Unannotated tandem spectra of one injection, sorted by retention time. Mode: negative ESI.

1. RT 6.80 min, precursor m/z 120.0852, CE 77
mz,Rel. Int.
49.8385,60
57.8300,63
61.9885,815
68.2661,79
104.2667,63
120.0852,999

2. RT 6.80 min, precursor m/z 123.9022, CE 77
mz,Rel. Int.
57.5990,78
72.3863,84
123.9023,999

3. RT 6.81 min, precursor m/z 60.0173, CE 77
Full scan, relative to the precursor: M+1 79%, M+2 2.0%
mz,Rel. Int.
60.0173,999

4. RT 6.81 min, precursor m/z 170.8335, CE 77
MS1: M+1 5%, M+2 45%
mz,Rel. Int.
72.9501,33
108.8777,28
137.9208,31
170.8336,999

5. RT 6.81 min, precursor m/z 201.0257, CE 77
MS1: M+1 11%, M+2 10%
mz,Rel. Int.
59.0140,999
61.9885,37
85.9322,23
157.0361,50
201.0264,40

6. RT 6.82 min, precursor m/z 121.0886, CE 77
mz,Rel. Int.
121.0302,13
121.0651,9
121.0887,999
121.1253,6

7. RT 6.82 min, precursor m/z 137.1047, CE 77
mz,Rel. Int.
65.0402,25
99.9258,57
137.1047,999

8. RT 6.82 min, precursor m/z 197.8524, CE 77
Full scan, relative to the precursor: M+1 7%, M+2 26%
mz,Rel. Int.
61.9885,999
62.9375,62
116.0718,161
133.6183,55

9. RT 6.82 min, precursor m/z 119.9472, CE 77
mz,Rel. Int.
47.8130,81
61.9884,999
77.7644,70
104.4381,68

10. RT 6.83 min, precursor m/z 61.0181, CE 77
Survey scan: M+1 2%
mz,Rel. Int.
61.0181,999

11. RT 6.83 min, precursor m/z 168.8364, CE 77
mz,Rel. Int.
44.9226,43
45.0617,46
45.0676,48
168.8362,999

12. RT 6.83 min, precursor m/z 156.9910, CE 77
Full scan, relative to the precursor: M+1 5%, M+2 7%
mz,Rel. Int.
50.0566,85
59.0139,999
63.9730,97
112.9233,108

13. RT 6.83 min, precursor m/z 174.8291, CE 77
mz,Rel. Int.
43.7982,88
45.4207,104
55.6028,92
79.7553,92
85.5473,99
100.2450,95
143.4458,115
171.7158,103
174.8287,999

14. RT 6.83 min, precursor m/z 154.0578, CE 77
mz,Rel. Int.
47.9995,999
59.6364,39
62.1957,39

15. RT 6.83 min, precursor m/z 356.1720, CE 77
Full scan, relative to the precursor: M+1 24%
mz,Rel. Int.
56.4670,876
69.3383,869
89.1319,960
136.6635,882
254.8044,999

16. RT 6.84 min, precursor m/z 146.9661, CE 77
mz,Rel. Int.
45.9936,31
61.9884,999

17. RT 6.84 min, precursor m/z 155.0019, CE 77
mz,Rel. Int.
42.1131,700
100.1871,999

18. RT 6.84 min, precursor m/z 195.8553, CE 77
mz,Rel. Int.
45.5511,78
46.7180,93
61.9885,999
68.2968,92

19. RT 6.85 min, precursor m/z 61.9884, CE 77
mz,Rel. Int.
45.9935,70
61.9884,999

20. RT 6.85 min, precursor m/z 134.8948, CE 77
mz,Rel. Int.
46.4114,14
83.8133,15
97.6405,17
99.9259,116
134.8948,999

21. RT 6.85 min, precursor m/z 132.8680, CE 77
mz,Rel. Int.
84.8957,24
111.1274,30
132.8681,999

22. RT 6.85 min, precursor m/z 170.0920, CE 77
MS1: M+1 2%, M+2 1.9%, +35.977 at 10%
mz,Rel. Int.
72.0094,668
134.8646,240
153.0656,999
170.0924,525

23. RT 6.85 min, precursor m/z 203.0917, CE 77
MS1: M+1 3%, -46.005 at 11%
mz,Rel. Int.
59.0139,364
112.1015,52
121.0886,999
166.1695,55

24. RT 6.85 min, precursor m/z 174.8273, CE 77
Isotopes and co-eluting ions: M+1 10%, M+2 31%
mz,Rel. Int.
40.8489,105
47.6491,124
59.1268,108
68.5562,125
72.5624,107
95.0834,123
111.0763,116
174.8290,999

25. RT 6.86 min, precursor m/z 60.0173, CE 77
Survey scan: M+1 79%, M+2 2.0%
mz,Rel. Int.
60.0173,999

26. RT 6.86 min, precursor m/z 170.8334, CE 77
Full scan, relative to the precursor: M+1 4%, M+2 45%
mz,Rel. Int.
41.5679,45
48.4062,49
67.1491,41
109.7850,50
115.4755,41
170.8334,999

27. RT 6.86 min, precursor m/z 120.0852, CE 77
mz,Rel. Int.
61.9884,551
89.1198,40
120.0854,999

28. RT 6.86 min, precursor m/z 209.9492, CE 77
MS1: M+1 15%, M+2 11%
mz,Rel. Int.
51.0130,100
61.9885,999
157.8384,112
209.9494,158

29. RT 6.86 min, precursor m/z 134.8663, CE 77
mz,Rel. Int.
99.9260,252
134.8657,999

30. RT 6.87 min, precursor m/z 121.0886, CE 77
mz,Rel. Int.
121.0304,10
121.0659,10
121.0887,999
121.1257,7

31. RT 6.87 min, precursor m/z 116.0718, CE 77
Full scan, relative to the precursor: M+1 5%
mz,Rel. Int.
81.9744,7
116.0719,999

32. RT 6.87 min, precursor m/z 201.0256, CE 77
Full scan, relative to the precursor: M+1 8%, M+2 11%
mz,Rel. Int.
52.3767,26
59.0139,999
60.5472,26
157.0361,78
201.0240,38

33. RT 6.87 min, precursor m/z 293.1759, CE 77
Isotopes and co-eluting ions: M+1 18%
mz,Rel. Int.
71.0139,58
192.1160,94
220.1468,410
221.1550,999
236.1054,600

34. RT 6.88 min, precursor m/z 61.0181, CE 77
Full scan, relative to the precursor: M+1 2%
mz,Rel. Int.
61.0181,999

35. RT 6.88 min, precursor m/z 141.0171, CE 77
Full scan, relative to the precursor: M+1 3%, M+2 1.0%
mz,Rel. Int.
59.0139,999

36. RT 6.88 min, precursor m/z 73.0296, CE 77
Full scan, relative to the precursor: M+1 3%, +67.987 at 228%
mz,Rel. Int.
45.8195,33
73.0296,999

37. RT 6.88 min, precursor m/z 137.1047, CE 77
mz,Rel. Int.
99.9259,99
137.1047,999

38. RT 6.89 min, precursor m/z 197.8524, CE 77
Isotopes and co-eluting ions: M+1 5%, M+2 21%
mz,Rel. Int.
61.9884,999
87.1177,72
89.2689,74
116.0722,252
117.6488,61
131.7671,74

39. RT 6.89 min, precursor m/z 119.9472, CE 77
mz,Rel. Int.
49.0017,66
61.9884,999
66.9270,80
83.0786,79
92.0907,64

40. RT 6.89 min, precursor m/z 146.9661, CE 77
mz,Rel. Int.
45.9935,45
61.9885,999

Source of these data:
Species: Escherichia coli
Mass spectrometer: Thermo Orbitrap Exploris 240
Run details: dose: 4x MIC; material: bacterial cell pellet; strain: clinical isolate; time: 2 h
Data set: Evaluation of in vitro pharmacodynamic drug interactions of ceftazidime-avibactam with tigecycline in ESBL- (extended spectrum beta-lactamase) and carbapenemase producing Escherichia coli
